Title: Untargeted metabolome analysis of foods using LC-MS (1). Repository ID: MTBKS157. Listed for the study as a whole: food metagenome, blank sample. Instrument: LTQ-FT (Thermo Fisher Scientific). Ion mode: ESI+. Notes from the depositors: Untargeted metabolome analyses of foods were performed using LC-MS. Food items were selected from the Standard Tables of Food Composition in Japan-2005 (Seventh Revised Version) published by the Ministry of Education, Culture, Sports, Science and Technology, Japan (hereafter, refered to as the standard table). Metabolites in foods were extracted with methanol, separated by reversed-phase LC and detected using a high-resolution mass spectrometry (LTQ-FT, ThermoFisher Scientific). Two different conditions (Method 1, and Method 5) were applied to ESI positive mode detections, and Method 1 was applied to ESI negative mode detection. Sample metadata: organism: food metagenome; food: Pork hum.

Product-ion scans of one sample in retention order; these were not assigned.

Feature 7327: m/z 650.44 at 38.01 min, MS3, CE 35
447.65,343 456.42,520 457.10,321 471.38,195 510.82,164 519.70,220 597.70,160 604.53,519 611.71,154 612.75,1000 613.95,208 617.21,150 635.08,363 635.94,340 638.48,433 639.24,255 641.00,553 641.66,180

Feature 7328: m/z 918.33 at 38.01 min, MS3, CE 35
728.63,170 731.04,102 783.71,182 797.28,173 841.41,148 845.54,102 847.48,111 849.89,345 861.54,218 862.82,93 867.16,362 893.25,207 895.75,152 900.95,1000 901.67,179 904.00,128 909.12,443 910.10,148

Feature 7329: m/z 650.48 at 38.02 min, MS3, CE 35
447.37,214 454.17,197 456.64,173 471.26,192 519.51,795 568.64,270 570.08,239 573.84,158 584.56,169 604.93,686 606.79,478 612.31,784 613.49,160 617.58,264 632.84,379 635.39,397 638.58,1000 640.85,521

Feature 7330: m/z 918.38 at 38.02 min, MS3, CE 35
467.49,130 622.17,208 665.64,134 722.07,130 730.44,129 756.45,167 781.12,166 804.83,128 835.29,181 844.83,267 849.91,482 850.54,124 861.19,197 867.34,211 870.69,180 900.82,643 901.59,191 909.33,1000

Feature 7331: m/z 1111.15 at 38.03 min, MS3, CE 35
689.52,49 697.65,49 731.04,76 745.00,128 810.96,135 896.75,101 989.52,454 990.35,137 992.94,53 996.53,117 1008.41,57 1043.82,234 1051.43,64 1057.16,1000 1058.12,226 1060.27,48 1076.64,99

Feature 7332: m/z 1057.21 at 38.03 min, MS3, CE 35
530.40,99 647.23,50 689.88,58 753.24,151 910.80,142 927.88,43 940.91,86 951.62,128 989.53,1000 991.23,84

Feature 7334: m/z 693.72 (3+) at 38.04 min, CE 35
612.51,256 640.97,163 644.40,216 645.90,136 650.24,1000 682.20,78 682.85,119 683.54,66 739.49,144 740.16,73 861.22,111 918.00,193 918.68,149 974.51,57 975.29,72 1975.11,85 1985.43,565 1990.49,452

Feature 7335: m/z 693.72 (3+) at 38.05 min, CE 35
612.62,253 640.87,97 644.51,189 645.99,88 650.40,1000 682.29,88 682.98,153 739.75,101 861.29,96 918.33,352 919.17,101 974.88,107 1880.66,97 1899.87,98 1964.38,145 1968.47,171 1985.28,96 1999.40,71

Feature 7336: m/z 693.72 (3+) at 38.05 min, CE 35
606.88,55 612.78,197 641.08,180 644.59,211 650.46,1000 682.34,114 683.14,148 739.71,91 861.38,72 909.75,59 918.33,229 919.08,67 974.91,87 975.94,45 1918.58,52 1945.71,47

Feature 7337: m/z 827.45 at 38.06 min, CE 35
356.32,85 455.34,165 469.31,84 540.45,135 550.47,68 564.30,41 568.39,616 653.39,202 663.38,124 681.49,1000 787.68,41 809.29,78 810.51,96

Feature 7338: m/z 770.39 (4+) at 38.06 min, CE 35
727.44,52 813.47,89 902.46,67 903.13,105 940.88,300 969.23,249 977.93,40 978.59,1000 1720.16,132 1919.57,43 1957.99,59 1959.74,49 1992.98,86 1999.72,80

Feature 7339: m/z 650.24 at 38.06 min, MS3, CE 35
447.42,185 456.39,602 519.29,598 569.40,173 573.91,485 593.52,177 598.95,174 600.48,210 604.53,511 607.05,385 611.67,380 612.57,706 625.17,188 633.74,250 635.13,253 635.78,149 638.54,1000 641.04,236

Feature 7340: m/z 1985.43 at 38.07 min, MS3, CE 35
1746.45,94 1842.04,718 1872.84,159 1902.07,109 1913.97,438 1929.09,270 1933.11,216 1933.81,237 1939.39,99 1954.69,240 1958.17,1000 1962.15,117 1962.98,179 1968.43,480 1969.94,294 1971.02,962 1971.92,320 1985.12,87

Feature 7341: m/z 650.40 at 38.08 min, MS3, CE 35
330.33,221 439.01,247 447.64,438 456.83,243 471.24,235 519.48,745 520.40,174 531.78,225 569.15,177 604.62,867 607.33,400 612.21,263 612.98,341 617.62,216 626.87,160 634.44,154 638.28,1000 639.00,406

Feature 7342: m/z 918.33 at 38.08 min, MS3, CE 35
470.30,94 683.09,160 730.64,142 781.97,105 840.66,91 843.19,132 844.17,151 845.30,174 861.01,107 862.12,133 867.25,104 878.68,95 887.28,143 895.75,167 900.55,1000 901.27,572 901.92,303 909.18,358

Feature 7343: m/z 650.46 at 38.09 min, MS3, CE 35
447.47,1000 456.58,497 519.32,486 520.14,285 565.32,192 569.49,214 574.32,342 584.36,212 600.63,195 604.66,746 605.99,249 607.00,750 612.54,915 615.41,259 617.52,620 635.69,200 638.46,972 640.88,196

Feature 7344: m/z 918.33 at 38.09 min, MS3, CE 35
629.47,296 648.35,91 682.87,99 728.17,360 752.52,127 773.93,210 784.39,182 790.53,136 796.61,182 841.55,296 844.07,139 849.94,191 853.25,588 861.57,93 878.70,96 895.64,175 900.93,1000 909.33,288

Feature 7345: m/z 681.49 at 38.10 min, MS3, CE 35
324.20,70 356.25,108 392.27,63 409.09,79 427.44,146 437.20,216 453.35,96 455.32,297 469.46,71 534.25,97 546.38,64 548.25,69 550.45,99 563.96,109 568.31,553 582.44,79 653.48,490 663.49,1000

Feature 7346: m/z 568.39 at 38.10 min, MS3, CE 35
227.13,184 340.29,188 356.25,258 358.20,90 376.03,53 393.17,200 421.09,469 437.14,62 451.24,117 455.34,537 469.48,55 532.42,102 540.39,864 550.44,1000

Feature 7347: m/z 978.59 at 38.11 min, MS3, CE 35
737.22,264 801.43,101 810.47,200 811.11,153 852.41,102 865.11,160 891.80,253 892.88,204 897.73,332 903.12,1000 934.67,100 935.81,181 940.33,227 941.02,374 941.68,196 949.17,162 963.67,195 966.69,349

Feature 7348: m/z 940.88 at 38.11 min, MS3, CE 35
443.42,376 465.10,131 589.57,648 632.09,132 646.36,295 653.81,192 728.80,180 782.35,311 796.64,103 810.31,1000 811.26,230 812.13,162 818.15,145 825.82,176 862.70,222 882.17,222 888.78,321 909.79,159

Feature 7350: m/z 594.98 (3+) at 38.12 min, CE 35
524.47,87 543.05,103 551.68,718 557.68,1000 583.34,148 608.68,72 658.11,78 713.91,74 722.34,57 723.02,62 736.50,110 778.29,232 779.17,62 787.28,397 814.33,66 826.82,62 835.75,165 837.49,68

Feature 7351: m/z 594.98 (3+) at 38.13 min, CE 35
473.80,51 487.99,49 524.26,59 543.17,157 551.59,717 557.62,1000 583.43,231 648.89,52 658.16,82 723.03,79 736.50,71 766.89,52 769.29,77 775.68,52 778.28,273 787.19,329 826.90,83 835.73,211

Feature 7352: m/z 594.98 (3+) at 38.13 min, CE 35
488.08,61 524.60,132 551.70,660 552.52,57 557.68,1000 558.57,62 583.32,163 584.03,124 608.60,60 658.03,98 722.73,85 736.46,84 777.95,115 778.68,156 787.25,323 788.09,105 814.28,58 835.81,167

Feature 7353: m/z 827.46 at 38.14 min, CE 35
356.18,94 455.22,146 469.30,59 540.48,144 550.38,93 553.37,64 568.37,576 582.22,43 650.43,52 653.41,241 663.60,80 681.36,1000 705.20,80 714.35,60 809.44,129 810.50,60 817.91,57

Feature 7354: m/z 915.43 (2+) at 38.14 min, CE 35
792.58,131 801.49,299 820.03,123 829.05,69 830.74,70 839.96,131 849.10,595 858.00,1000 859.43,169 865.37,151 878.20,57 891.37,55 897.37,218 903.18,365 1000.62,92 1025.22,85 1050.89,81 1253.98,198

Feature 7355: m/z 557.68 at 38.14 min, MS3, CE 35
199.15,95 227.10,119 242.10,135 417.54,80 446.02,122 467.80,207 468.68,53 469.94,77 475.48,83 478.97,59 479.61,59 487.96,230 515.12,72 527.49,237 534.19,177 537.75,60 543.04,71 545.84,1000

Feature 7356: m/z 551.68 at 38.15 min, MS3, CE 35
199.00,244 356.38,298 427.26,290 428.87,228 450.99,245 455.07,135 468.26,219 496.73,259 497.45,219 516.24,322 524.44,214 526.92,123 530.53,733 534.30,390 535.04,150 539.57,1000 541.22,127 543.14,314

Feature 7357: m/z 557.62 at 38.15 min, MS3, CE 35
199.22,125 227.11,118 234.16,207 242.46,107 356.32,327 419.50,129 455.73,186 456.36,134 468.09,507 478.91,563 487.92,220 490.90,389 508.81,112 527.47,134 534.24,202 537.51,228 542.82,174 545.87,1000

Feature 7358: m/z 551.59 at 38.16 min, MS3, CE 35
169.58,177 199.24,356 216.02,336 227.09,513 228.13,499 228.81,157 362.38,261 407.27,190 436.12,364 437.16,147 449.86,610 455.19,215 479.27,570 497.59,839 502.99,229 533.63,479 534.55,1000 542.90,467

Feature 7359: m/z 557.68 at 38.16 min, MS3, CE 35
199.28,59 216.16,103 226.90,165 340.28,111 356.30,124 362.38,70 403.78,70 417.40,102 455.23,463 468.03,196 478.94,200 488.10,69 508.91,104 533.53,84 535.09,102 542.94,170 543.94,100 545.63,1000

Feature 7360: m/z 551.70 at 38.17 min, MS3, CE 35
292.07,218 341.32,206 346.11,130 420.91,284 427.24,252 428.24,165 455.41,314 479.08,1000 497.28,191 507.60,188 519.54,258 533.80,385 534.72,495 538.63,121 539.66,659 540.34,464 542.01,230 543.31,453

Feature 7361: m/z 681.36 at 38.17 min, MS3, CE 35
227.11,122 338.33,98 356.22,366 392.24,126 436.70,169 437.46,106 455.21,413 471.34,96 534.39,94 552.45,86 567.72,187 568.33,1000 582.30,149 584.02,112 635.77,224 653.40,902 654.19,118 663.28,884

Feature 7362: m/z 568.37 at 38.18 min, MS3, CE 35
198.96,56 226.97,466 229.22,202 245.13,205 340.33,203 342.48,140 356.21,126 393.34,121 421.15,518 434.93,70 451.46,249 453.26,97 455.18,350 469.13,65 501.48,71 522.36,135 540.39,811 550.36,1000

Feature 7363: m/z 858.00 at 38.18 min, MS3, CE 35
422.36,177 517.63,127 535.52,81 619.06,122 652.89,99 675.86,210 678.44,86 690.54,117 734.60,109 752.82,297 774.34,92 792.58,138 801.59,443 819.45,95 831.82,110 835.43,139 839.99,1000 840.67,166

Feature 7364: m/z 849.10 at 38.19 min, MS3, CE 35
258.20,432 329.99,355 422.27,320 532.23,284 566.34,163 610.53,258 675.56,263 677.54,125 687.30,319 732.26,492 745.72,196 757.11,687 774.50,335 809.41,194 830.98,1000 831.60,393 835.08,304 840.03,508

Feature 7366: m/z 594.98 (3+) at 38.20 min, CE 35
524.41,61 542.83,59 551.58,527 557.51,1000 568.33,85 583.15,101 583.88,100 608.80,69 713.59,103 722.72,137 736.55,54 777.99,151 778.72,132 787.25,329 810.49,53 826.70,84 835.71,221 837.41,65

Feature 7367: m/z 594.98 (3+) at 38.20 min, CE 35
479.14,98 502.14,72 524.30,107 542.86,56 543.63,55 551.70,593 557.64,1000 568.32,56 583.46,232 608.59,79 722.81,130 736.41,127 775.79,68 778.28,228 787.20,302 826.81,85 835.64,136 836.45,137

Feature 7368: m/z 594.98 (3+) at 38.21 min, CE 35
524.60,126 543.52,63 551.84,566 557.69,1000 583.26,120 583.87,74 608.70,89 657.96,99 711.57,73 722.79,142 736.51,90 778.20,200 787.29,348 819.10,54 826.60,51 835.52,187 836.29,68 837.45,75

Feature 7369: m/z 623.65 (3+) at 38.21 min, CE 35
269.27,70 450.77,68 507.44,64 521.25,172 563.27,130 611.81,346 693.04,328 700.31,144 792.50,62 800.96,656 801.64,122 828.50,125 835.49,167 836.22,66 844.52,1000 845.15,125 928.59,158 1041.60,217

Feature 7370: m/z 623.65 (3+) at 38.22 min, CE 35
269.14,65 464.85,117 485.20,101 521.20,68 585.32,67 605.76,73 611.93,391 614.56,65 692.96,274 693.63,238 700.30,84 801.16,738 828.44,90 835.66,207 844.71,1000 928.52,106 1041.54,108 1772.75,170

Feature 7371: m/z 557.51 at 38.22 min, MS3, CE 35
199.28,345 227.07,407 324.58,155 325.59,112 349.55,148 356.18,427 437.37,136 445.48,355 455.30,350 456.14,445 459.04,416 488.01,1000 509.70,304 524.78,268 533.95,133 541.38,363 545.68,978 546.46,117

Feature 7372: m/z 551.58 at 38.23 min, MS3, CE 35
199.04,229 213.15,120 234.13,326 257.94,90 356.21,469 362.29,305 427.35,140 455.27,235 456.26,147 478.77,375 497.14,121 510.89,184 528.41,192 532.55,93 534.36,295 539.59,1000 540.20,636 543.00,563

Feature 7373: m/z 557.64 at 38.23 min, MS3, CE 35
199.09,534 227.02,237 234.26,500 242.36,247 248.48,384 356.14,779 449.22,285 455.23,1000 468.23,406 476.19,230 478.99,293 488.18,792 539.88,411 542.28,497 542.89,418 543.50,996 545.49,947 546.15,693

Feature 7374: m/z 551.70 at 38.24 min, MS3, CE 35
198.96,686 226.99,227 227.92,167 241.85,186 356.47,372 428.61,239 455.24,511 456.44,84 476.64,56 479.06,274 497.47,461 509.12,671 534.45,1000 536.59,252 539.81,480 543.03,598 544.08,433

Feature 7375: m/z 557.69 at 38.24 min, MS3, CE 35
229.01,238 234.12,168 235.36,488 356.24,320 357.18,443 363.28,164 380.37,375 444.75,506 455.40,308 468.29,175 477.79,206 516.22,469 517.53,582 527.25,364 527.89,1000 542.55,916 545.78,884 548.85,514

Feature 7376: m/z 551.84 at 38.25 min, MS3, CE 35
227.23,243 234.31,286 358.36,111 427.40,187 454.03,127 456.18,204 478.60,286 479.32,323 497.38,243 502.76,756 525.31,110 534.26,223 535.01,255 537.45,80 539.54,327 540.62,211 543.43,919 545.63,1000

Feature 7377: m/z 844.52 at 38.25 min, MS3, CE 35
432.10,228 629.40,211 647.46,507 680.41,207 697.57,167 700.52,256 760.42,367 763.02,243 764.36,201 770.03,146 771.39,315 780.49,316 783.25,188 793.04,233 826.73,1000 827.56,220 830.52,304 835.44,184

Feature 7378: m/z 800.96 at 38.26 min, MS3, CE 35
286.37,116 560.00,162 636.52,161 680.24,187 684.92,163 693.04,439 721.21,130 735.54,562 737.05,179 744.60,304 745.24,253 774.52,356 775.62,123 778.47,262 783.25,1000 786.96,212 788.25,131 792.38,267

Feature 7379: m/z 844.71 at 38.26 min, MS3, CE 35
469.95,391 555.39,345 655.47,309 673.30,331 681.26,458 692.92,321 697.15,978 722.94,484 727.53,603 762.81,499 765.59,416 793.09,752 809.08,1000 813.68,424 815.44,383 818.39,479 827.01,813 835.62,672

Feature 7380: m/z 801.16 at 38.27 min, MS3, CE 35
550.28,188 554.49,193 560.47,290 573.06,175 622.55,151 675.48,182 684.56,225 706.05,269 721.94,196 727.89,1000 728.80,190 736.08,241 737.37,369 744.86,197 749.15,379 782.77,425 783.83,944 792.27,620

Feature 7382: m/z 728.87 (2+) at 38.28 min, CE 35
442.10,137 655.28,64 656.45,56 657.27,181 687.36,966 691.69,49 709.87,51 711.03,50 753.41,253 770.44,1000 800.52,355 821.15,49 850.40,50 873.91,49 876.82,45 1015.44,523 1082.59,51 1181.59,51

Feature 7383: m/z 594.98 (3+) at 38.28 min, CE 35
488.07,125 502.42,152 524.44,98 543.33,127 545.61,96 551.61,729 557.63,1000 575.66,130 583.39,246 713.59,111 722.90,133 736.56,138 778.21,192 778.99,112 787.25,380 819.45,139 835.50,131 836.25,220

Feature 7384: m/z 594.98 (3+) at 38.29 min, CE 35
520.32,83 524.46,117 542.89,61 551.70,555 557.62,1000 577.65,56 583.20,119 584.11,98 655.27,58 658.22,83 722.72,106 736.45,80 769.61,51 777.93,217 778.64,86 787.19,280 826.72,82 835.75,123

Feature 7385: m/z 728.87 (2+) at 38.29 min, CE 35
442.21,131 639.32,59 657.31,272 687.37,1000 688.37,247 705.24,47 707.98,56 711.58,59 752.61,81 753.49,282 754.46,47 770.41,856 771.46,174 800.47,363 801.53,56 1015.47,561 1016.47,101 1181.62,58

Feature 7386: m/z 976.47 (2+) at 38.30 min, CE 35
736.25,130 826.61,290 835.31,160 836.39,379 837.56,146 853.49,93 883.96,97 909.34,84 950.39,172 958.85,112 959.48,90 1099.60,1000 1100.62,367 1408.75,177 1465.85,120 1909.67,120 1911.77,406 1914.38,124

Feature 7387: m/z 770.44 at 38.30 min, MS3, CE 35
329.23,63 414.46,43 442.34,72 511.35,44 553.38,55 639.55,143 640.34,67 657.25,60 708.43,54 724.43,45 725.40,74 735.36,133 736.45,185 752.42,191 753.39,1000

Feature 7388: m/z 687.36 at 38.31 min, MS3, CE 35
312.92,718 313.53,141 339.47,45 358.15,56 384.36,189 394.10,83 395.39,82 412.50,314 453.59,64 503.48,59 505.16,118 522.85,144 540.37,1000 606.50,139 624.24,236 652.38,120 669.39,296 670.58,327

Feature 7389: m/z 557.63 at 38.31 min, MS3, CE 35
178.24,50 226.97,131 356.18,98 403.58,133 421.39,87 431.93,157 437.57,69 455.40,62 467.90,61 469.31,92 488.23,656 529.25,158 535.06,80 540.20,89 541.24,96 542.71,53 543.50,99 545.76,1000

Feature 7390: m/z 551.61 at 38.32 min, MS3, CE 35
216.73,693 326.14,630 355.97,144 362.63,323 455.45,599 458.95,512 476.61,217 479.03,103 514.70,72 516.86,177 526.18,159 533.87,773 534.67,1000 539.95,965 540.63,364 543.27,461

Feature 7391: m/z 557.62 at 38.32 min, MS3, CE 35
159.51,344 166.42,196 170.97,534 199.08,566 200.07,282 227.02,356 258.43,183 356.32,614 446.27,293 455.18,274 457.56,405 466.89,343 468.07,1000 484.47,414 528.57,784 543.52,790 545.78,402 546.50,536

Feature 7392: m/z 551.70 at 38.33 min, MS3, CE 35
165.94,144 199.05,153 226.73,299 234.20,100 252.41,65 260.01,97 340.43,138 403.01,65 455.31,220 469.77,195 474.84,96 496.77,384 523.31,517 533.82,227 539.70,296 543.12,1000 543.90,68

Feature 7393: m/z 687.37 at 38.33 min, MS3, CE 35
216.40,65 260.19,73 295.25,185 313.22,295 337.27,48 339.55,127 394.12,51 395.11,68 412.28,469 522.48,372 523.42,93 540.40,1000 584.18,105 652.82,158 669.45,456 670.41,252

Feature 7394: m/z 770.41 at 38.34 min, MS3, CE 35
612.29,47 622.68,42 623.41,67 638.45,75 640.28,164 655.62,62 657.35,79 666.50,42 708.53,40 724.99,44 735.38,104 736.39,237 742.20,41 752.66,501 753.50,1000

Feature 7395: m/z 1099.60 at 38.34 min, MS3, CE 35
759.58,273 888.30,70 985.55,64 1064.75,44 1081.73,401 1082.67,1000

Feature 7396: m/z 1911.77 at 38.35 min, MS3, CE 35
1503.51,107 1775.92,103 1822.07,124 1823.05,50 1855.33,891 1877.61,95 1882.27,216 1884.79,163 1888.58,128 1892.56,66 1893.44,412 1896.77,137 1897.53,63 1900.42,67 1903.53,72 1906.82,688 1908.53,258 1911.57,1000

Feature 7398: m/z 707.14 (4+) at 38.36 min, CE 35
575.46,66 624.27,120 634.27,150 641.01,67 648.04,274 665.78,598 750.99,359 821.04,321 863.72,1000 887.35,693 1826.61,109 1964.69,438 1969.96,160 1981.13,178 1988.20,224 1990.27,323 1995.18,235 1999.72,63

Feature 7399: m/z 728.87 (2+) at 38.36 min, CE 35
442.16,124 655.39,71 657.29,154 687.44,1000 699.24,59 711.35,98 753.34,203 770.46,653 800.48,333 812.45,67 897.61,115 928.65,56 954.38,63 984.70,71 1015.53,477 1181.62,72 1308.53,139 1309.69,116

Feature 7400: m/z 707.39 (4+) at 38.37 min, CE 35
575.47,83 647.87,109 648.47,101 665.94,796 751.14,347 821.08,320 863.88,1000 887.51,660 1824.59,113 1855.03,53 1874.23,66 1912.58,46 1934.59,100 1938.52,53 1960.02,281 1966.23,79 1967.19,44 1995.11,164

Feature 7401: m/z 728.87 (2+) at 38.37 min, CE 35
328.97,69 442.25,146 646.26,61 657.40,187 687.36,1000 688.51,185 691.98,56 707.65,110 753.32,360 754.33,58 770.36,825 771.46,162 800.41,285 801.47,75 1015.44,389 1016.60,72 1082.54,64 1310.31,78

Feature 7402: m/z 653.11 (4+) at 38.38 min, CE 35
594.21,136 606.59,54 612.02,785 635.34,46 679.22,243 743.43,45 749.31,179 792.01,846 815.66,1000 816.32,49 1927.98,97 1960.37,41 1985.55,56 1988.03,135 1989.54,240 1996.39,142 1997.44,282

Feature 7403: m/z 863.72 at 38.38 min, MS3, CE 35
538.08,497 643.37,761 706.21,696 719.82,418 753.91,380 771.19,501 775.04,468 777.06,614 781.71,656 786.23,509 804.83,605 805.60,373 825.42,405 826.12,447 838.76,790 839.84,745 848.58,481 851.84,1000

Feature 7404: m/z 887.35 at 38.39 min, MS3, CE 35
500.22,342 611.27,479 706.76,388 758.52,309 767.57,472 772.80,352 782.97,313 811.16,333 828.09,513 839.51,839 840.54,760 849.07,295 854.18,824 856.53,555 857.91,1000 862.22,478 864.29,705 877.91,402

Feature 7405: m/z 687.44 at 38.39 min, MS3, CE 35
228.01,112 263.14,400 313.21,262 338.99,170 376.76,127 384.12,155 395.57,222 399.41,179 412.17,1000 485.50,205 495.51,272 522.24,382 540.34,646 590.42,136 602.72,168 651.45,215 669.24,373 670.27,471
